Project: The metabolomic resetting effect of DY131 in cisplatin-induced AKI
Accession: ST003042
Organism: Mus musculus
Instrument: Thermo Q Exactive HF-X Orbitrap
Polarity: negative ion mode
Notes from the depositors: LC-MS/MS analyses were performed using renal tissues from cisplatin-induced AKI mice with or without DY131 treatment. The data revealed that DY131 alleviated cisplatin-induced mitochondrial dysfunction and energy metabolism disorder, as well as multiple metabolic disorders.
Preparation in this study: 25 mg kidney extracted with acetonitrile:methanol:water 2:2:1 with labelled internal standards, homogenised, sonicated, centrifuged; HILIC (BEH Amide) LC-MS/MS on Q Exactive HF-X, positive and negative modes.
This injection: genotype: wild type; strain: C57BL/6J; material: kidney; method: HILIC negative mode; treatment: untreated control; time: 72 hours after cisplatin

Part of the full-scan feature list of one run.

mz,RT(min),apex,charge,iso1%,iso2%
135.970,0.28,2.2e6,-,-,-
241.058,0.28,3.5e5,-,-,-
283.067,0.39,1.8e6,-,-,-
213.975,0.39,1.4e6,-,-,-
188.985,0.41,9.2e6,-,-,-
226.874,0.41,5.4e6,-,-,-
228.871,0.41,5.4e6,-,-,-
349.001,0.41,3.5e6,1,17,-
377.069,0.41,3.1e6,1,19,-
230.868,0.41,1.8e6,-,-,-
205.977,0.41,1.5e6,-,-,-
207.993,0.41,1.1e6,-,-,-
465.302,0.42,8.2e7,1,31,-
199.996,0.42,5.3e7,2,13,-
187.006,0.42,4.0e7,-,-,-
172.990,0.42,2.6e7,-,-,-
333.007,0.42,1.1e7,1,17,-
215.001,0.42,7.4e6,-,-,-
200.994,0.42,4.5e6,-,-,-
293.178,0.42,3.8e6,-,-,-
265.148,0.42,3.6e6,-,-,-
479.320,0.42,1.6e6,-,-,-
107.049,0.42,1.1e6,-,-,-
174.986,0.42,1.1e6,-,-,-
93.033,0.42,1.1e6,-,-,-
230.996,0.42,4.4e5,-,-,-
96.959,0.42,3.0e5,-,-,-
321.043,0.44,6.1e7,1,15,-
463.289,0.44,2.6e6,-,-,-
254.012,0.44,1.9e6,-,-,-
477.304,0.44,1.9e6,-,-,-
247.028,0.44,1.4e6,-,-,-
153.018,0.44,1.0e6,-,-,-
307.158,0.44,9.0e5,-,-,-
468.302,0.44,8.1e5,-,-,-
353.032,0.44,6.9e5,-,-,-
309.173,0.44,4.8e5,-,-,-
239.997,0.44,3.9e5,-,-,-
202.017,0.45,8.2e6,-,-,-
188.001,0.45,4.3e6,-,-,-
233.012,0.45,2.5e6,-,-,-
126.904,0.45,2.2e6,-,-,-
299.005,0.45,3.0e5,-,-,-
212.001,0.47,1.3e8,1,8,4
311.168,0.47,1.3e7,1,19,-
325.183,0.47,1.3e7,-,-,-
339.199,0.47,8.4e6,1,21,-
481.298,0.47,5.7e5,-,-,-
206.996,0.47,4.4e5,-,-,-
275.023,0.47,2.6e5,-,-,-
297.152,0.48,3.9e6,1,19,-
217.016,0.48,3.3e6,-,-,-
135.970,0.48,2.2e6,-,-,-
249.007,0.48,1.3e6,-,-,-
79.956,0.48,6.6e5,-,-,-
261.007,0.48,3.3e5,-,-,-
165.040,0.50,7.1e6,-,-,-
239.059,0.50,5.9e6,-,-,-
223.028,0.50,4.8e6,-,-,-
251.095,0.50,4.6e6,-,-,-
149.008,0.50,1.4e6,-,-,-
112.984,0.50,1.2e6,-,-,-
91.021,0.50,1.1e6,-,-,-
203.001,0.50,8.4e5,-,-,-
114.935,0.50,7.1e5,-,-,-
241.056,0.50,4.4e5,-,-,-
162.893,0.51,5.2e6,-,-,-
160.896,0.51,5.1e6,-,-,-
324.798,0.51,3.7e6,-,-,-
122.897,0.51,3.4e6,-,-,-
164.890,0.51,1.7e6,-,-,-
279.995,0.51,1.6e6,1,7,12
795.628,0.51,1.2e6,1,49,-
337.038,0.51,7.6e5,-,-,-
116.906,0.53,8.7e7,1,1,95
120.900,0.53,2.8e7,-,-,-
244.028,0.53,5.2e6,1,10,-
192.980,0.53,1.2e6,-,-,-
699.518,0.53,7.0e5,-,-,-
675.520,0.53,4.0e5,1,45,-
651.518,0.53,3.0e5,-,-,-
109.051,0.53,3.0e5,-,-,-
723.520,0.53,2.9e5,1,33,-
181.991,0.54,4.4e6,-,-,-
218.996,0.56,1.5e6,-,-,-
99.019,0.56,5.9e5,-,-,-
203.996,0.57,1.6e6,-,-,-
153.981,0.59,1.2e7,-,-,-
119.975,0.59,5.7e6,-,-,-
222.914,0.59,4.6e6,-,-,-
220.917,0.59,4.5e6,-,-,-
110.975,0.60,1.6e7,-,-,-
817.501,0.60,9.8e6,1,49,-
819.516,0.60,8.4e6,1,46,-
227.996,0.60,4.9e6,-,-,-
171.011,0.60,2.4e6,-,-,-
137.023,0.60,2.3e6,-,-,-
148.972,0.60,1.9e6,-,-,-
144.044,0.60,8.6e5,-,-,-
80.964,0.60,8.0e5,-,-,-
226.927,0.60,3.7e5,-,-,-
745.500,0.62,8.9e6,-,-,-
776.496,0.62,6.6e6,1,48,-
771.515,0.62,4.5e6,1,56,-
793.500,0.62,3.9e6,1,39,-
721.502,0.62,3.8e6,-,-,-
778.512,0.62,2.7e6,-,-,-
331.263,0.62,2.3e6,-,-,-
795.513,0.62,1.7e6,-,-,-
797.531,0.62,1.5e6,-,-,-
249.007,0.62,1.2e6,-,-,-
198.888,0.62,3.6e5,-,-,-
255.232,0.63,1.1e8,1,18,-
281.248,0.63,8.4e7,1,19,-
279.232,0.63,8.2e7,1,21,-
303.232,0.63,5.2e7,1,22,-
747.517,0.63,4.6e7,1,48,13
283.264,0.63,4.3e7,1,19,-
327.232,0.63,4.1e7,1,24,-
253.217,0.63,1.3e7,-,-,-
773.532,0.63,9.7e6,1,39,-
305.248,0.63,6.7e6,-,-,-
329.248,0.63,6.7e6,-,-,-
301.217,0.63,5.1e6,-,-,-
227.201,0.63,3.7e6,-,-,-
309.280,0.63,3.5e6,-,-,-
307.264,0.63,3.2e6,-,-,-
770.505,0.63,2.4e6,-,-,-
358.241,0.63,9.4e5,-,-,-
293.175,0.63,8.3e5,-,-,-
309.170,0.63,6.9e5,-,-,-
199.169,0.63,6.3e5,-,-,-
237.185,0.63,5.1e5,-,-,-
171.138,0.63,4.5e5,-,-,-
121.028,0.63,3.6e5,-,-,-
555.272,0.63,2.8e5,-,-,-
254.981,0.65,2.2e7,-,-,-
864.573,0.65,5.0e6,-,-,-
850.595,0.65,4.0e6,-,-,-
766.536,0.65,1.8e6,-,-,-
764.523,0.65,1.6e6,1,45,-
762.507,0.65,1.6e6,1,43,-
788.521,0.65,1.5e6,1,61,-
175.024,0.65,1.3e6,-,-,-
868.605,0.65,9.3e5,1,44,-
204.980,0.65,9.3e5,-,-,-
723.513,0.65,6.8e5,-,-,-
892.604,0.65,5.1e5,1,62,-
159.029,0.65,3.8e5,-,-,-
127.014,0.65,3.2e5,-,-,-
840.576,0.66,1.9e6,-,-,-
842.590,0.66,7.8e5,1,45,-
844.603,0.66,4.1e5,-,-,-
817.580,0.68,4.5e5,-,-,-
134.046,0.68,3.9e5,-,-,-
220.975,0.69,1.4e6,-,-,-
279.233,0.74,2.9e7,1,20,-
327.232,0.74,1.2e7,1,23,-
301.217,0.74,1.6e6,-,-,-
263.023,0.74,1.6e6,-,-,-
141.964,0.74,3.9e5,-,-,-
277.216,0.75,2.0e6,1,21,-
269.248,0.75,6.5e5,-,-,-
255.232,0.77,5.5e7,1,18,1
253.217,0.77,6.4e6,1,19,-
373.259,0.77,5.1e5,-,-,-
251.201,0.77,4.9e5,-,-,-
351.220,0.77,3.8e5,-,-,-
135.944,0.78,2.8e6,-,-,-
95.951,0.78,2.3e6,-,-,-
112.954,0.78,1.9e6,-,-,-
241.216,0.78,5.5e5,-,-,-
227.201,0.80,3.0e6,1,16,-
776.496,0.80,2.6e6,1,48,-
778.512,0.80,1.2e6,-,-,-
233.939,0.80,9.8e5,-,-,-
235.936,0.80,6.4e5,-,-,-
225.185,0.80,4.9e5,-,-,-
187.039,0.80,3.7e5,-,-,-
223.170,0.80,2.6e5,-,-,-
199.169,0.81,1.2e6,-,-,-
126.935,0.81,4.2e5,-,-,-
107.049,0.81,2.7e5,-,-,-
177.039,0.83,4.0e6,1,5,-
148.039,0.83,7.0e5,1,10,-
175.017,0.83,7.0e5,-,-,-
171.138,0.84,5.6e5,-,-,-
816.576,0.88,9.1e5,1,45,-
157.122,0.89,1.5e6,-,-,-
129.018,0.89,7.5e5,-,-,-
205.034,0.91,1.7e6,1,6,-
114.018,0.91,3.8e5,-,-,-
146.023,0.91,2.6e5,-,-,-
265.056,0.91,2.5e5,-,-,-
101.023,0.92,3.3e5,-,-,-
106.040,0.94,8.0e5,-,-,-
158.201,0.95,4.6e5,-,-,-
140.985,0.97,1.7e6,-,-,-
143.107,0.97,1.0e6,-,-,-
116.927,0.97,3.4e5,-,-,-
792.579,0.97,3.1e5,-,-,-
243.992,0.97,2.6e5,-,-,-
129.055,0.98,1.4e6,1,8,-
142.997,0.98,5.0e5,-,-,-
358.241,0.98,3.2e5,-,-,-
80.916,1.00,1.5e7,-,-,-
78.918,1.00,1.1e7,-,-,-
783.517,1.00,3.5e5,1,52,-
794.503,1.00,2.7e5,-,-,-
241.072,1.01,3.9e6,-,-,-
121.039,1.01,3.3e6,-,-,-
770.510,1.01,7.1e5,-,-,-
181.061,1.01,6.4e5,-,-,-
876.609,1.01,3.5e5,1,54,28
164.034,1.01,3.4e5,-,-,-
773.531,1.03,2.4e6,1,48,23
745.500,1.03,1.5e6,-,-,-
772.528,1.03,1.3e6,-,-,-
771.514,1.03,6.1e5,-,-,-
244.137,1.03,3.8e5,-,-,-
747.517,1.04,8.2e6,1,49,14
850.594,1.04,2.3e6,1,52,16
145.013,1.04,5.8e5,-,-,-
892.608,1.04,3.4e5,1,65,37
309.170,1.04,2.8e5,-,-,-
210.007,1.06,1.5e6,1,5,6
242.049,1.06,9.3e5,-,-,-
721.502,1.06,4.4e5,-,-,-
342.247,1.06,4.0e5,1,21,-
209.066,1.07,7.5e5,-,-,-
867.591,1.07,2.8e5,-,-,-
868.605,1.09,4.3e5,1,48,-
124.970,1.12,7.1e5,-,-,-
243.044,1.12,4.7e5,-,-,-
864.572,1.13,2.5e6,1,50,27
207.050,1.13,3.5e5,-,-,-
220.917,1.15,1.1e6,1,5,104
224.911,1.15,3.8e5,-,-,-
145.049,1.16,3.1e5,-,-,-
208.064,1.18,3.8e5,-,-,-
115.075,1.19,7.8e5,-,-,-
122.975,1.21,1.7e7,-,-,-
244.046,1.21,1.7e6,1,10,-
101.023,1.21,3.3e5,-,-,-
117.018,1.22,7.5e5,-,-,-
189.003,1.22,3.9e5,-,-,-
109.039,1.24,8.9e5,-,-,-
124.970,1.25,7.3e5,-,-,-
123.978,1.25,3.6e5,-,-,-
147.029,1.25,3.4e5,-,-,-
135.970,1.27,2.0e6,-,-,-
151.050,1.27,3.2e5,-,-,-
88.003,1.30,4.8e5,-,-,-
368.991,1.31,7.1e6,1,10,90
372.985,1.31,1.8e6,1,11,10
310.967,1.31,2.8e5,-,-,-
308.970,1.33,2.6e5,-,-,-
344.946,1.34,2.5e5,-,-,-
422.994,1.36,6.8e5,-,-,-
111.019,1.37,8.8e7,1,4,-
420.997,1.37,6.9e5,-,-,-
902.602,1.37,2.7e5,1,66,-
916.582,1.39,3.7e5,1,51,33
346.944,1.39,3.1e5,-,-,-
110.697,1.40,2.7e5,-,-,-
163.017,1.43,7.1e5,-,-,-
101.060,1.49,4.5e5,-,-,-
194.049,1.49,3.8e5,1,9,-
142.013,1.51,8.5e5,-,-,-
248.078,1.52,5.0e5,-,-,-
134.046,1.54,3.5e6,1,6,-
149.060,1.54,2.8e5,-,-,-
308.099,1.54,2.7e5,-,-,-
296.081,1.55,3.0e5,-,-,-
356.103,1.57,5.2e5,1,15,-
241.082,1.58,2.5e6,1,11,-
301.103,1.58,8.3e5,1,14,-
407.064,1.58,3.1e5,1,15,-
206.012,1.60,1.1e6,-,-,-
171.102,1.60,3.9e5,-,-,-
770.513,1.61,5.9e5,-,-,-
173.008,1.61,5.7e5,-,-,-
748.525,1.61,5.4e5,1,45,-
555.273,1.61,3.5e5,1,40,-
786.507,1.61,3.1e5,-,-,-
750.542,1.61,2.8e5,1,56,-
766.539,1.63,2.6e6,1,47,-
764.523,1.63,2.1e6,1,45,-
762.507,1.63,1.6e6,1,42,-
738.508,1.63,1.6e6,1,48,22
788.521,1.63,1.5e6,1,44,-
746.512,1.63,1.4e6,-,-,-
722.512,1.63,1.1e6,1,46,16
790.539,1.63,7.5e5,1,48,-
237.061,1.63,3.1e5,-,-,-
283.264,1.63,3.1e5,1,21,-
115.039,1.63,2.6e5,-,-,-
177.039,1.64,7.1e5,-,-,-
142.997,1.64,5.5e5,-,-,-
85.028,1.64,4.9e5,-,-,-
145.013,1.64,3.0e5,-,-,-
233.029,1.64,3.0e5,-,-,-
188.070,1.64,2.5e5,-,-,-
113.023,1.66,2.6e6,-,-,-
87.007,1.66,1.7e6,-,-,-
129.018,1.66,1.1e6,-,-,-
131.034,1.66,7.7e5,-,-,-
101.023,1.66,4.8e5,-,-,-
149.044,1.66,3.5e5,-,-,-
151.060,1.67,6.3e5,-,-,-
175.983,1.69,3.7e5,-,-,-
103.002,1.70,1.2e6,-,-,-
75.007,1.70,3.5e5,-,-,-
157.086,1.72,4.1e5,-,-,-
257.175,1.76,5.9e5,1,15,-
329.030,1.84,2.8e5,-,-,-
227.067,1.88,1.5e6,1,11,-
287.088,1.88,4.4e5,1,15,-
205.028,1.96,3.0e6,-,-,-
242.175,1.98,3.3e5,1,15,-
180.033,2.04,3.6e5,-,-,-
239.016,2.07,7.8e5,1,8,10
94.980,2.08,1.4e6,-,-,-
121.028,2.08,1.4e6,1,7,-
140.009,2.19,6.1e5,-,-,-
844.608,2.20,3.4e5,-,-,-
137.985,2.23,8.5e6,1,2,-
93.972,2.23,2.5e5,-,-,-
817.580,2.28,6.5e5,-,-,-
188.019,2.29,4.5e5,1,9,-
87.007,2.31,1.6e7,1,4,-
816.577,2.37,1.4e6,-,-,-
818.591,2.37,7.8e5,1,45,-
131.070,2.37,5.5e5,-,-,-
102.018,2.37,3.8e5,-,-,-
177.039,2.38,5.5e5,-,-,-
180.999,2.38,2.6e5,-,-,-
792.577,2.40,9.4e5,1,46,-
190.035,2.40,4.5e5,-,-,-
99.007,2.41,7.1e5,-,-,-
159.029,2.41,3.2e5,-,-,-
164.001,2.41,2.8e5,-,-,-
117.018,2.51,5.0e5,-,-,-
301.092,2.55,1.4e6,1,17,-
361.113,2.55,1.1e6,1,15,-
267.109,2.57,4.1e5,1,10,-
141.016,2.58,9.4e5,-,-,-
197.031,2.60,6.0e6,1,8,-
300.039,2.60,1.0e6,-,-,-
189.052,2.60,3.6e5,-,-,-
113.023,2.61,9.3e5,-,-,-
85.028,2.61,2.6e5,-,-,-
209.066,2.63,2.2e6,1,10,-
131.034,2.63,7.3e5,-,-,-
238.144,2.63,2.7e5,-,-,-
124.990,2.64,3.3e7,1,2,4
149.044,2.64,3.3e6,1,5,-
89.023,2.64,1.6e6,1,3,-
106.980,2.66,2.7e5,-,-,-
169.007,2.67,2.7e5,-,-,-
874.597,2.69,8.3e5,1,63,-
555.273,2.70,1.6e6,1,32,-
772.528,2.72,5.2e6,1,49,-
770.514,2.73,2.2e6,1,49,-
876.609,2.73,1.3e6,1,54,25
750.543,2.73,7.7e5,1,54,-
824.582,2.73,2.8e5,1,57,-
848.582,2.73,2.6e5,1,68,-
892.608,2.75,1.2e6,1,48,22
890.591,2.75,5.5e5,1,52,-
244.975,2.75,2.7e5,-,-,-
746.512,2.76,4.7e6,1,42,27
888.576,2.76,3.7e5,1,53,-
850.594,2.78,6.4e6,1,54,19
722.512,2.78,3.8e6,1,43,12
117.055,2.78,3.3e6,1,6,-
868.605,2.78,1.2e6,1,57,24
509.289,2.78,3.0e5,1,32,-
864.572,2.79,8.2e6,1,53,24
790.539,2.79,1.9e6,1,48,-
788.521,2.81,3.9e6,1,51,-
766.539,2.82,8.1e6,1,48,13
764.523,2.82,6.0e6,1,43,-
840.577,2.82,3.5e6,1,56,-
786.507,2.82,6.9e5,1,45,-
507.271,2.82,4.8e5,-,-,-
822.565,2.82,3.3e5,1,77,-
838.559,2.82,3.2e5,-,-,-
762.507,2.84,5.3e6,1,47,-
738.508,2.85,7.1e6,1,45,19
842.588,2.85,2.2e6,1,50,-
844.608,2.85,1.7e6,1,52,-
760.491,2.85,4.4e5,1,50,-
736.492,2.87,7.5e5,-,-,-
814.558,2.87,2.9e5,-,-,-
816.577,2.88,6.9e6,1,48,-
818.591,2.88,3.5e6,1,43,13
742.538,2.90,7.0e5,1,45,25
982.577,2.90,3.2e5,1,61,-
984.590,2.90,3.0e5,-,-,-
